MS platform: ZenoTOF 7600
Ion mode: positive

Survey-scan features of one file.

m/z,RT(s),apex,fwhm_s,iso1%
877.760,390,2.1e2,1,-
669.175,391,1.7e2,2,-
1675.215,391,1.7e2,1,-
932.561,392,2.4e2,1,-
877.877,392,1.9e2,1,-
932.496,393,1.8e2,1,-
741.196,394,1.7e2,2,-
829.220,394,1.7e2,1,-
932.685,395,2.3e2,1,-
504.109,395,2.0e2,1,-
1491.689,397,1.9e2,1,-
586.032,398,2.8e2,1,-
829.104,398,2.0e2,1,-
877.996,398,1.9e2,1,-
877.877,398,2.3e2,1,-
505.098,399,1.8e2,4,-
829.275,401,2.4e2,1,-
932.684,402,2.4e2,1,-
1491.487,403,2.1e2,1,-
669.175,404,2.3e2,1,-
877.818,404,1.9e2,1,-
932.621,404,1.9e2,1,-
1491.389,404,1.8e2,1,-
1657.102,406,1.7e2,1,-
741.196,408,1.7e2,3,-
932.622,409,1.7e2,1,-
505.099,409,1.8e2,8,30
877.822,411,1.7e2,1,-
690.304,412,1.8e2,4,-
689.300,413,4.7e2,5,-
667.318,413,2.1e2,4,-
741.196,414,1.9e2,1,68
829.115,421,1.7e2,1,-
1657.320,423,3.0e2,1,-
589.039,423,2.2e2,1,-
816.238,424,9.2e2,6,-
798.632,425,3.1e2,4,-
816.038,425,6.0e2,2,-
816.640,425,5.2e2,5,-
816.439,425,5.4e2,6,-
1020.547,425,1.7e2,1,-
798.832,426,4.7e2,1,-
815.836,426,2.8e2,2,-
505.099,426,1.9e2,5,-
1020.046,426,1.7e2,3,-
741.196,427,2.6e2,2,52
798.432,427,2.4e2,1,-
1023.161,427,1.7e2,1,-
669.176,427,1.8e2,8,-
816.839,428,3.0e2,1,-
799.031,429,4.2e2,1,-
595.157,430,2.2e2,2,43
815.838,432,1.9e2,1,-
742.198,433,1.7e2,2,-
741.196,435,2.0e2,1,-
504.109,437,1.8e2,1,-
667.179,437,4.7e2,1,-
829.332,437,1.8e2,1,-
669.176,437,1.8e2,2,-
670.174,438,1.7e2,1,-
505.101,440,1.7e2,5,-
536.166,442,1.8e2,1,-
505.101,443,2.0e2,5,-
669.175,444,1.7e2,2,-
668.179,450,3.4e2,1,-
669.175,452,1.8e2,4,-
669.176,457,1.8e2,1,-
742.198,460,1.9e2,1,-
504.110,463,2.0e2,2,-
536.168,465,1.7e2,1,-
741.196,466,1.9e2,5,-
741.195,472,1.9e2,1,-
801.164,473,3.3e2,1,-
536.166,473,1.9e2,1,28
522.137,473,1.8e2,3,41
669.176,474,2.0e2,3,-
878.954,476,2.3e2,4,105
749.968,476,1.8e2,1,-
878.454,477,2.5e2,4,-
1022.676,477,1.7e2,1,-
703.157,478,2.3e2,1,-
865.190,479,3.0e2,1,-
750.166,479,1.9e2,1,-
749.899,480,2.7e2,1,-
750.099,480,4.3e2,1,-
703.344,480,2.7e2,2,-
661.972,480,3.9e2,1,-
1022.497,480,3.4e2,1,-
703.158,480,4.8e2,1,-
661.795,480,1.7e2,1,-
803.678,480,3.9e2,1,-
749.831,481,2.8e2,1,-
803.748,481,2.7e2,1,-
750.233,481,2.0e2,1,-
703.156,481,5.0e2,1,-
662.032,481,3.1e2,1,-
625.250,481,2.3e2,1,-
803.320,481,2.0e2,1,-
1022.315,481,2.8e2,1,-
865.423,481,1.8e2,1,-
661.911,482,4.3e2,2,-
625.139,482,4.1e2,1,-
625.195,482,3.1e2,1,-
703.471,482,1.7e2,1,-
1022.590,482,5.2e2,1,-
1124.347,482,3.1e2,2,-
703.343,482,5.3e2,1,-
536.167,482,3.3e2,1,-
592.396,482,1.8e2,1,-
625.362,482,1.7e2,1,-
749.899,483,5.5e2,1,-
703.094,483,4.6e2,1,-
937.372,483,3.5e2,1,-
703.218,483,9.0e2,1,-
661.912,483,5.7e2,1,-
865.498,483,3.0e2,1,-
1124.246,483,2.3e2,1,-
741.196,483,1.9e2,4,51
625.083,483,3.1e2,1,-
592.344,483,2.0e2,1,-
750.235,483,3.7e2,1,-
661.736,483,1.9e2,1,-
662.089,483,1.8e2,1,-
750.369,483,1.7e2,1,-
562.726,484,2.4e2,1,-
865.579,484,2.2e2,1,-
750.435,484,1.9e2,1,-
592.448,484,3.2e2,1,-
625.362,484,2.7e2,0,-
703.406,484,2.7e2,1,-
703.470,484,2.4e2,1,-
592.395,484,2.2e2,1,-
662.030,485,5.8e2,1,-
592.237,485,1.9e2,1,-
937.456,485,9.1e2,1,-
625.195,485,7.4e2,1,-
803.319,485,4.1e2,1,-
625.139,485,2.9e2,3,-
625.365,485,2.3e2,1,-
865.113,485,3.8e2,2,-
592.290,485,2.9e2,1,-
865.575,485,2.7e2,1,-
803.821,486,2.6e2,1,-
1022.132,486,3.2e2,1,-
1022.861,486,1.8e2,1,-
562.827,486,1.8e2,1,-
803.894,486,2.4e2,1,-
592.556,486,2.3e2,1,-
703.407,486,7.1e2,1,-
661.735,486,2.4e2,1,-
703.534,486,1.7e2,1,-
803.821,487,4.6e2,1,-
803.245,487,3.1e2,1,-
750.299,487,3.8e2,1,-
803.677,487,1.0e3,1,-
865.579,487,2.9e2,3,-
1249.051,487,2.2e2,1,-
592.290,487,5.3e2,1,-
1249.827,487,1.7e2,3,-
1022.772,487,3.7e2,1,-
592.447,487,2.7e2,1,-
592.183,487,1.7e2,1,-
662.148,488,3.5e2,1,-
536.029,488,2.9e2,1,-
625.140,488,7.8e2,1,-
661.675,488,2.2e2,1,-
803.820,488,4.1e2,1,-
562.825,488,1.9e2,1,-
625.418,488,1.7e2,1,-
1022.225,488,7.2e2,1,-
592.396,488,5.4e2,1,-
562.729,488,5.2e2,1,-
803.166,488,2.3e2,1,-
625.418,489,2.2e2,1,-
505.103,489,2.1e2,6,-
592.237,489,6.1e2,1,-
625.364,489,3.5e2,1,-
749.900,489,8.2e2,1,-
661.794,489,4.8e2,1,-
562.778,489,3.4e2,1,-
741.195,489,2.1e2,2,65
803.249,489,2.0e2,1,-
865.037,489,4.5e2,1,-
1249.936,489,2.3e2,1,-
668.179,489,2.0e2,8,-
592.502,489,3.4e2,1,-
661.912,489,9.0e2,1,-
625.029,490,2.7e2,1,-
562.878,490,2.1e2,1,-
937.039,490,3.8e2,2,-
536.167,490,3.1e2,1,-
803.166,490,2.1e2,1,-
625.139,490,9.1e2,1,-
864.958,490,2.1e2,1,-
592.344,490,5.2e2,1,-
625.417,490,2.1e2,1,-
756.694,490,1.7e2,1,-
1022.314,491,8.1e2,1,-
1022.862,491,2.6e2,1,-
592.184,491,2.0e2,1,-
1124.345,491,9.1e2,4,-
937.456,491,6.3e2,1,-
661.737,491,4.0e2,1,-
662.088,491,7.1e2,1,-
562.827,491,2.8e2,1,-
562.776,491,2.7e2,1,-
1249.606,491,6.9e2,1,-
592.396,491,4.4e2,1,-
803.320,491,6.4e2,1,-
703.029,491,4.2e2,1,-
1022.773,491,5.2e2,1,-
702.970,492,3.2e2,1,-
625.418,492,2.4e2,1,-
803.463,492,1.2e3,10,-
661.972,492,1.1e3,1,-
865.423,492,6.9e2,1,-
1249.162,492,5.3e2,2,-
1124.247,492,4.9e2,1,-
562.775,492,3.2e2,1,-
750.167,492,1.1e3,1,-
624.973,492,2.3e2,1,-
562.676,492,2.0e2,1,-
1249.496,492,6.9e2,12,-
865.577,492,3.7e2,2,-
1022.863,492,2.5e2,1,-
592.291,493,1.0e3,1,-
865.191,493,9.3e2,6,-
592.343,493,4.5e2,1,-
803.964,493,2.2e2,1,-
749.764,493,1.8e2,1,-
505.104,493,1.8e2,2,-
1249.384,493,7.8e2,6,-
592.447,493,7.3e2,1,-
750.300,493,4.5e2,2,-
865.037,493,3.5e2,2,-
1022.406,493,1.1e3,13,-
865.114,493,8.7e2,5,-
625.362,493,5.0e2,2,-
1124.948,493,4.7e2,1,-
625.084,493,4.3e2,1,-
592.499,493,2.5e2,1,-
562.827,493,2.4e2,1,-
562.876,493,2.2e2,2,-
562.726,493,2.2e2,1,-
749.833,493,7.9e2,1,-
1022.772,493,4.6e2,1,-
937.541,493,4.2e2,3,-
702.970,493,2.1e2,1,-
865.268,493,1.1e3,12,-
1022.498,493,9.7e2,7,-
592.237,493,4.7e2,1,-
662.207,493,2.1e2,1,-
1124.145,493,1.9e2,1,-
562.677,493,3.2e2,1,-
703.219,494,1.1e3,5,-
703.470,494,7.3e2,1,-
865.499,494,7.4e2,3,-
1124.847,494,6.1e2,4,-
662.269,494,2.1e2,1,-
741.198,494,2.0e2,1,-
661.736,494,5.8e2,1,-
750.368,494,3.0e2,1,-
592.553,494,2.4e2,1,-
625.419,494,2.3e2,1,-
749.899,494,1.0e3,2,-
662.030,494,9.4e2,2,-
1124.446,494,9.4e2,7,-
1249.828,494,2.5e2,1,-
865.654,494,2.1e2,1,-
703.345,494,7.4e2,3,-
1022.681,494,6.6e2,1,-
536.167,494,2.8e2,1,23
703.533,494,2.0e2,1,-
937.122,494,6.9e2,1,-
625.028,494,3.4e2,1,-
1249.048,494,3.0e2,1,-
803.535,495,1.3e3,8,-
562.675,495,3.2e2,1,-
625.195,495,6.7e2,2,-
1249.719,495,4.6e2,2,-
803.821,495,4.0e2,4,-
803.751,495,1.1e3,1,-
593.159,495,5.2e2,3,-
937.540,495,5.0e2,2,-
662.205,495,2.9e2,1,-
592.501,495,2.7e2,1,-
1124.142,495,1.8e2,1,-
750.033,495,1.7e3,3,-
803.678,495,1.2e3,1,-
865.036,495,5.5e2,1,-
662.149,495,4.1e2,1,-
1125.049,495,1.9e2,1,-
703.469,495,3.7e2,1,-
592.239,495,3.3e2,1,-
937.624,495,2.7e2,3,-
1249.941,495,1.7e2,2,-
535.931,495,2.3e2,1,-
810.600,495,1.8e2,1,-
562.676,495,2.6e2,1,-
536.074,495,2.0e2,1,-
703.030,496,5.3e2,2,-
625.029,496,3.8e2,2,-
749.765,496,1.8e2,1,-
625.252,496,8.7e2,1,-
592.500,496,2.4e2,1,-
562.725,496,2.2e2,1,-
562.827,496,3.0e2,1,-
661.795,496,5.9e2,4,-
803.895,496,2.5e2,1,-
810.670,496,2.1e2,1,-
592.555,496,2.0e2,1,-
1124.747,496,9.2e2,4,-
865.343,496,1.1e3,1,-
592.450,496,4.8e2,1,-
937.040,496,3.1e2,1,-
592.238,496,2.3e2,1,-
1124.647,496,1.1e3,13,-
625.307,497,7.7e2,1,-
1022.771,497,4.0e2,2,-
562.677,497,1.7e2,1,-
750.234,497,8.7e2,1,-
1022.133,497,4.4e2,1,-
562.777,497,4.4e2,2,-
562.826,497,3.7e2,1,-
1124.948,497,3.6e2,1,-
562.726,497,2.1e2,1,-
662.207,497,2.0e2,1,-
803.392,497,8.5e2,3,-
749.765,497,2.6e2,1,-
536.118,497,2.2e2,1,-
1022.589,497,8.6e2,10,-
865.652,497,3.6e2,1,-
592.237,497,2.5e2,1,-
864.960,497,2.2e2,1,-
810.816,498,3.1e2,1,-
1022.042,498,2.2e2,3,-
703.407,498,7.3e2,1,-
702.970,498,2.4e2,1,-
703.093,498,7.3e2,8,-
661.735,498,3.5e2,3,-
562.929,498,2.4e2,1,-
662.089,498,5.9e2,1,-
1124.949,498,4.2e2,2,-
1125.151,498,2.0e2,1,-
592.501,498,2.0e2,1,-
562.877,498,2.1e2,1,-
810.673,498,1.7e2,1,-
703.156,498,1.0e3,2,-
625.362,498,5.7e2,2,-
702.968,498,2.2e2,1,-
1124.546,499,1.2e3,12,-
937.289,499,9.7e2,1,-
937.206,499,7.1e2,6,-
625.084,499,5.4e2,1,-
562.826,499,4.4e2,1,-
865.577,499,3.8e2,1,-
1022.858,499,3.1e2,1,-
592.184,499,2.1e2,1,-
703.532,499,1.7e2,1,-
945.530,499,1.7e2,1,-
592.290,499,5.8e2,1,-
1022.134,499,3.6e2,2,-
625.419,499,2.8e2,1,-
749.966,499,1.1e3,5,-
1124.847,499,5.1e2,6,-
803.892,499,2.6e2,1,-
562.676,499,1.7e2,2,-
750.100,499,1.3e3,1,-
661.853,499,1.2e3,1,-
703.533,499,3.1e2,1,-
592.501,499,2.2e2,1,-
937.373,500,6.4e2,3,-
750.366,500,2.4e2,2,-
803.606,500,1.2e3,13,-
1249.273,500,6.7e2,5,-
592.396,500,6.3e2,1,-
1249.163,500,4.6e2,1,-
1124.148,500,2.6e2,1,-
803.248,500,2.0e2,1,-
624.970,500,1.8e2,1,-
937.623,500,3.1e2,1,-
535.977,500,1.8e2,1,-
703.281,500,1.4e3,3,-
803.821,500,6.4e2,1,-
662.148,500,3.5e2,2,-
536.167,500,3.0e2,2,-
562.727,500,2.0e2,2,-
945.620,500,1.7e2,1,-
592.450,500,2.8e2,1,-
562.876,500,1.9e2,1,-
625.307,501,5.9e2,1,-
803.319,501,4.4e2,3,-
592.292,501,5.8e2,1,-
667.178,501,3.9e2,2,-
592.501,501,2.7e2,1,-
562.778,501,2.5e2,0,-
592.344,501,4.6e2,1,-
562.927,501,2.5e2,1,-
741.196,501,2.7e2,2,-
1249.829,502,4.1e2,1,-
